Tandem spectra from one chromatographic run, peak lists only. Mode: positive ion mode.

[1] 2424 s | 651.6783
616.507	44
477.079	45
419.238	78
419.043	41
386.355	43
363.172	513
326.341	802
323.277	52
307.109	207
271.989	40
197.788	45
191.012	41
188.031	43
185.076	113
184.073	999
159.080	102
147.081	73
111.137	41

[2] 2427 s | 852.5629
835.636	157
834.708	999
808.609	142
799.731	158
795.042	152
790.482	172
766.969	195
765.553	719
711.541	165
678.406	142
667.798	331
662.132	185
547.541	139
538.530	164
528.532	572
432.213	156
286.993	440
184.089	312

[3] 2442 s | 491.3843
483.110	79
474.457	108
473.456	999
460.542	64
459.453	49
457.394	41
455.412	71
449.268	36
435.325	130
433.417	152
431.470	306
405.448	37
350.740	33
247.075	36
245.173	46
198.138	33
178.995	54
123.094	65

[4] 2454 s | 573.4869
556.465	81
555.596	221
515.459	102
513.373	60
499.607	65
489.438	64
455.367	77
367.396	65
341.394	170
340.324	81
339.315	721
313.300	999
311.329	65
291.232	95
265.322	177
235.229	104
217.136	134
132.958	60

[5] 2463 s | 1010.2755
995.015	14
993.209	118
991.991	21
925.473	60
923.519	16
921.431	15
890.846	20
806.086	19
658.499	19
656.124	15
655.257	28
654.338	737
636.293	999
632.318	16
618.279	21
608.491	31
340.133	119
261.268	14

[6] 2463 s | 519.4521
519.452	999
504.429	34
503.417	6
447.406	10
446.406	6
407.327	115
406.324	96
405.320	15
365.329	30
364.327	41
363.323	11
252.201	6
251.199	7
224.980	10

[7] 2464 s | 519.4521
504.528	122
502.703	40
501.514	360
491.484	29
483.524	44
477.379	24
459.308	49
447.493	68
435.369	23
431.437	23
407.394	999
406.363	686
405.433	152
365.440	125
364.435	158
363.350	47
252.264	34
123.000	23

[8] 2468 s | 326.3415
309.280	360
308.309	999
284.295	103
267.958	93
267.226	145
266.193	361
255.205	147
251.040	318
234.162	105
186.049	149
182.933	120
174.894	105
132.043	410
127.106	92
113.153	175
99.032	344
95.130	153
71.072	189

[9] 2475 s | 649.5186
632.607	191
631.645	223
621.687	106
613.520	104
606.191	100
593.660	112
591.694	176
589.660	119
519.536	174
455.407	530
363.446	999
361.378	336
339.318	569
271.304	114
265.329	259
219.080	102
213.126	108
184.091	522

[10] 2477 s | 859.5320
842.845	23
841.707	70
772.735	36
674.737	82
617.694	30
603.516	24
599.577	999
597.695	48
577.711	52
575.614	49
521.389	93
503.341	127
475.303	23
343.349	48
285.112	26
284.110	56
283.102	275
269.262	27

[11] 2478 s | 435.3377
417.464	999
377.385	437
375.296	231
309.297	235
308.238	168
295.297	249
293.957	256
291.174	579
290.174	567
289.193	262
277.174	414
276.161	444
275.204	179
142.132	317
141.089	448
128.070	333
127.037	514
86.075	194

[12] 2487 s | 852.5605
834.664	331
833.961	73
826.924	89
794.514	178
793.809	165
792.605	185
789.444	199
765.672	999
742.917	81
667.817	137
531.597	63
509.299	109
484.428	134
460.516	60
371.817	145
286.981	444
234.238	60
184.027	323

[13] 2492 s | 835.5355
817.688	133
776.768	999
748.716	204
720.706	67
695.757	56
667.836	45
652.812	136
650.785	261
581.505	90
575.739	51
523.349	61
497.359	84
481.395	64
479.397	169
475.325	38
360.098	38
286.025	61
184.053	71

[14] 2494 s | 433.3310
415.443	23
307.198	259
293.154	236
289.089	999
287.154	18
275.160	739
273.330	14
167.034	17
148.984	97
141.053	740
127.040	731
99.065	193
85.071	438
83.090	19

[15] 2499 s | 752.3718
735.722	115
734.927	193
694.579	76
693.595	181
692.736	78
666.434	56
665.587	999
654.763	110
639.851	54
567.677	56
553.484	59
550.007	87
392.451	87
377.352	55
290.355	53
186.071	74
184.996	129
184.041	714

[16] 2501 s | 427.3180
410.475	162
391.388	43
383.435	58
381.185	46
371.426	49
369.291	59
349.277	35
345.261	41
315.158	299
307.303	500
287.292	166
269.217	999
259.199	35
217.139	367
203.048	99
189.169	104
185.158	68
128.950	159

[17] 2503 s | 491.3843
474.468	285
473.441	999
463.535	34
460.533	50
455.430	59
447.810	55
446.394	45
445.325	57
435.414	52
433.659	35
432.475	55
431.419	250
417.284	76
403.362	34
387.348	41
361.265	49
305.837	51
239.156	34

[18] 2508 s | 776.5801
758.767	239
757.912	10
718.655	13
716.787	10
689.571	31
652.818	17
616.691	11
591.729	137
575.570	12
512.477	10
184.051	999

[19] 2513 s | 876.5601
859.805	682
858.730	999
840.981	236
833.036	193
818.673	454
817.710	329
816.857	148
791.651	699
789.345	144
778.602	139
714.778	139
689.861	279
540.432	255
534.597	154
479.783	143
309.191	200
301.086	310
287.126	192

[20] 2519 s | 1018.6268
857.731	302
856.744	999
527.338	28

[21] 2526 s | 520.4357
512.577	51
503.393	999
502.405	592
497.419	47
489.812	78
485.454	54
476.298	56
475.665	52
474.561	78
462.486	89
460.926	65
446.499	57
436.140	120
435.294	66
430.367	71
392.336	47
242.291	47
141.126	50

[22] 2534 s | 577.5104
568.812	219
560.437	225
559.499	999
519.498	286
503.600	122
502.592	204
341.303	427
340.300	995
339.419	620
322.376	117
321.283	188
267.236	156
266.303	574
265.291	676
238.250	296
237.220	392
220.161	119
163.167	116

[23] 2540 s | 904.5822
887.873	84
886.659	92
881.534	41
880.079	58
868.712	52
862.109	40
841.764	51
819.706	43
817.682	93
771.613	36
769.775	37
648.395	114
645.666	50
640.540	67
599.602	351
560.431	38
287.933	99
286.923	999

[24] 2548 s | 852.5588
834.740	350
794.736	179
793.772	388
788.794	91
768.876	100
766.585	277
765.602	999
754.928	179
722.788	123
651.520	82
603.463	120
584.460	89
542.320	82
506.443	94
352.300	94
287.104	141
270.263	92
184.021	125

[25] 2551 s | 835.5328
818.521	125
817.565	172
777.600	160
776.856	999
776.056	159
750.670	122
748.586	293
745.751	103
652.676	110
651.201	131
650.594	766
649.669	118
590.497	102
575.627	382
526.770	123
521.462	161
497.319	136
479.358	507

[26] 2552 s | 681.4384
664.595	184
663.539	999
650.691	325
636.468	354
628.534	189
625.550	517
623.722	895
621.690	270
619.659	172
606.248	315
605.337	216
569.891	255
539.826	224
507.427	216
495.460	427
419.696	264
373.427	214
322.338	238

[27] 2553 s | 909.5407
909.539	21
667.513	23
649.508	132
648.501	61
647.501	28
627.524	73
626.522	54
625.514	22
341.294	20
340.293	39
339.289	50
285.024	141
284.022	265
283.019	999
265.255	11
265.009	36
203.053	27
95.085	16

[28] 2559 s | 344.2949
329.300	307
327.327	846
310.262	84
297.341	94
284.086	70
274.324	157
263.169	197
258.219	38
242.171	156
241.301	999
240.302	159
213.181	40
211.082	128
172.151	50
139.106	132
86.998	88

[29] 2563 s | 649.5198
631.723	798
593.485	999
471.321	380
455.363	246
385.410	674
367.428	291
361.365	406
265.298	415
247.298	354
215.088	207
211.236	277
197.225	441
195.062	248
185.171	373
184.027	320
183.132	264
171.171	545
167.044	347

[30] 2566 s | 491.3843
482.529	75
474.478	216
473.538	999
460.684	48
450.343	40
449.546	117
447.537	90
446.531	281
435.442	74
433.477	145
429.455	66
417.699	56
415.306	40
307.376	40
271.166	40
263.148	41
125.110	39
122.070	51

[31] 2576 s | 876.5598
859.805	456
858.932	692
818.830	201
817.875	273
791.658	731
789.548	517
735.142	368
694.545	199
691.900	999
676.348	222
671.829	261
639.712	276
634.654	250
608.982	318
606.505	297
592.383	530
534.733	271
287.029	808

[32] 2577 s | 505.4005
497.169	83
489.525	36
488.508	154
487.399	999
475.487	68
474.683	38
469.558	63
449.443	83
447.279	72
432.406	41
427.401	57
379.417	52
361.432	45
351.400	81
350.423	49
347.313	49
208.182	44
123.039	40

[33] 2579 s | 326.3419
309.352	999
308.250	998
298.246	145
284.250	202
281.296	278
280.265	159
268.162	331
266.236	383
250.998	809
241.146	227
237.180	94
212.100	210
174.942	353
169.203	80
151.984	94
151.121	168
113.080	91
98.869	91

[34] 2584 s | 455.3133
438.426	808
437.419	999
436.777	315
420.466	116
419.350	245
410.441	148
399.408	104
397.420	149
395.461	112
383.446	99
353.301	108
329.339	230
315.227	426
271.326	85
223.242	128
217.091	117
203.137	97
155.181	172

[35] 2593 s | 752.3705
735.738	195
734.648	459
733.579	157
719.389	118
717.372	141
709.587	98
707.411	80
706.663	87
694.657	120
693.700	272
689.797	100
665.594	997
611.661	88
564.498	66
522.200	97
392.375	138
354.380	79
183.975	999

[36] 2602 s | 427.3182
410.484	90
409.379	638
391.434	67
367.324	134
353.317	80
343.331	44
324.293	110
315.242	303
297.078	69
287.249	252
283.303	65
269.198	999
259.127	98
217.044	146
203.141	67
185.091	121
129.022	130
111.014	52

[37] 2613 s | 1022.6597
1005.929	113
1004.940	999
1004.059	127
978.336	127
937.574	397
903.552	315
895.856	111
874.481	102
860.823	201
842.570	98
736.110	135
698.925	127
680.708	130
665.580	150
548.598	100
536.619	486
518.591	805
428.942	140

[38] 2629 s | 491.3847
483.035	107
474.695	154
473.546	999
461.450	39
459.487	51
455.540	123
449.457	140
446.477	207
445.520	87
433.533	60
431.513	204
405.948	39
403.402	55
363.360	54
351.943	46
305.301	48
271.195	50
225.098	49

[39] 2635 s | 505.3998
496.960	118
487.557	999
485.342	38
461.408	67
459.520	47
447.521	126
431.271	67
418.473	46
417.140	81
411.453	76
407.397	101
319.280	71
265.263	40
235.204	75
198.161	38
179.995	37
143.085	38
130.066	61

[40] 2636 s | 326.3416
309.360	374
308.348	460
284.352	550
270.300	723
256.297	833
228.269	999
226.241	290
214.265	673
212.191	456
200.233	888
198.247	284
186.196	318
172.143	333
158.143	258
156.123	233
144.183	249
97.119	253
71.040	369

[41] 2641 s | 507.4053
495.468	27
490.494	61
489.514	999
479.533	28
475.498	133
471.546	91
461.519	134
456.496	37
451.327	69
448.388	75
349.431	38
309.777	28
271.015	73
257.254	30
253.057	74
224.990	77
197.141	69
137.175	35

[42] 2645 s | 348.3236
332.297	215
331.322	325
330.309	999
289.350	130
288.309	75
285.004	144
244.034	112
229.168	50
210.066	200
196.232	142
186.161	139
151.078	84
117.985	63
84.101	138

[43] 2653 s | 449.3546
431.468	454
309.218	999
308.197	740
307.221	230
291.154	592
290.174	516
289.204	235
167.073	86
151.030	67
149.127	66
143.068	158
142.073	700
141.050	864
123.099	53
99.063	268
86.076	164
84.996	405
83.099	54

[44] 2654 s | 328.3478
311.336	431
310.319	999
286.293	256
283.314	703
269.121	320
267.310	177
253.204	515
251.236	831
233.181	154
228.239	278
200.108	236
199.139	214
177.179	244
175.100	171
171.113	295
158.160	243
142.059	194
72.082	183

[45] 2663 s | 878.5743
861.702	132
860.692	139
844.917	176
829.232	126
818.662	124
812.519	81
807.861	102
792.655	102
791.658	999
774.486	88
761.765	138
759.776	98
738.630	122
599.344	91
554.881	241
463.264	93
287.126	633
184.083	141

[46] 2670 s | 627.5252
609.581	42
394.365	32
393.359	15
344.361	25
343.389	16
342.295	22
341.263	626
340.295	999
339.282	552
287.245	16
271.247	23
270.200	37
269.234	48
266.308	18
241.217	14
204.168	21
203.120	42
175.145	16

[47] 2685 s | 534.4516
525.550	419
517.475	999
515.798	130
504.537	398
502.421	171
498.486	423
488.880	235
478.542	424
476.435	628
475.368	185
460.433	156
447.414	682
413.437	133
411.944	120
408.431	117
348.192	265
266.133	239
184.926	182

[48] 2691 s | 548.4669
539.978	114
531.397	330
530.496	999
520.602	93
493.480	59
489.455	133
488.491	137
463.488	57
460.535	58
448.458	54
355.288	56
352.383	66
348.368	54
319.941	48
313.356	156
264.260	512
191.146	53
137.037	61

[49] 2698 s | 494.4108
477.431	51
476.563	125
458.400	17
449.393	999
448.490	157
447.815	34
439.374	20

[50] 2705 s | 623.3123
615.100	29
606.872	19
606.180	999
604.587	55
587.569	17
579.533	14
567.551	42
563.581	20
549.868	11
547.468	21
521.411	13
497.314	11
371.071	38
321.973	463
267.233	686
266.107	11
249.227	30
137.018	24

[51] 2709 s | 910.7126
893.824	51
892.803	55
826.458	292
812.580	60
796.445	38
770.623	36
747.706	43
667.811	38
658.263	32
651.635	226
650.587	999
649.637	194
648.644	170
629.436	43
628.575	95
626.584	50
369.216	59
282.999	300

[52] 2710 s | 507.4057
489.560	999
488.661	76
463.538	90
461.818	67
451.493	70
449.544	113
448.412	310
447.478	145
433.447	56
409.495	71
407.477	34
282.220	41
271.087	51
265.231	34
253.200	110
243.131	54
224.999	49
195.024	59

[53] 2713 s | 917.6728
471.351	543
470.358	999
469.391	518
286.998	40

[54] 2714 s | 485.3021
477.098	85
468.553	570
467.536	999
466.539	380
457.743	57
443.495	92
439.421	82
427.462	352
425.484	182
353.435	93
328.128	82
261.118	80
247.251	59
245.173	61
201.111	64
144.959	73
123.090	75
119.106	96

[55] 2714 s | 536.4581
532.543	55
512.378	72
503.105	123
415.037	667
359.028	143
344.978	66
341.020	126
299.061	846
281.051	999
223.064	66
221.084	136
184.073	238
167.055	71
149.045	487
147.066	114
145.867	52
104.107	558
102.032	53

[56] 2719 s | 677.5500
186.078	119
185.077	279
184.073	999
125.000	23

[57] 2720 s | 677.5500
659.689	154
186.057	173
185.012	364
184.035	999

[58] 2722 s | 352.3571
335.226	477
316.305	283
308.120	617
307.377	996
306.321	423
296.357	906
294.108	433
292.036	271
278.117	553
266.803	520
226.131	532
152.118	999
141.017	232
140.083	307
139.181	933
114.146	263
95.015	442
83.108	408

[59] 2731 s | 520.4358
503.477	999
502.565	801
500.393	66
492.529	36
488.445	58
474.535	47
472.492	85
462.488	65
460.473	86
447.458	613
446.665	78
443.323	57
404.277	37
402.119	52
394.304	41
311.273	44
301.357	62
264.210	922

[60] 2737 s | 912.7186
895.716	103
853.875	157
852.584	149
828.611	85
827.720	213
824.408	79
750.885	68
705.613	76
670.757	68
652.747	999
651.727	166
650.835	132
620.508	83
593.619	62
440.150	101
438.387	76
317.307	77
285.090	193

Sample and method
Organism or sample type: Homo sapiens
Mass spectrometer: LTQ Orbitrap Velos
Time: 48 h
Treatment: mock infection (no virus)
Material: primary lung fibroblasts
Method: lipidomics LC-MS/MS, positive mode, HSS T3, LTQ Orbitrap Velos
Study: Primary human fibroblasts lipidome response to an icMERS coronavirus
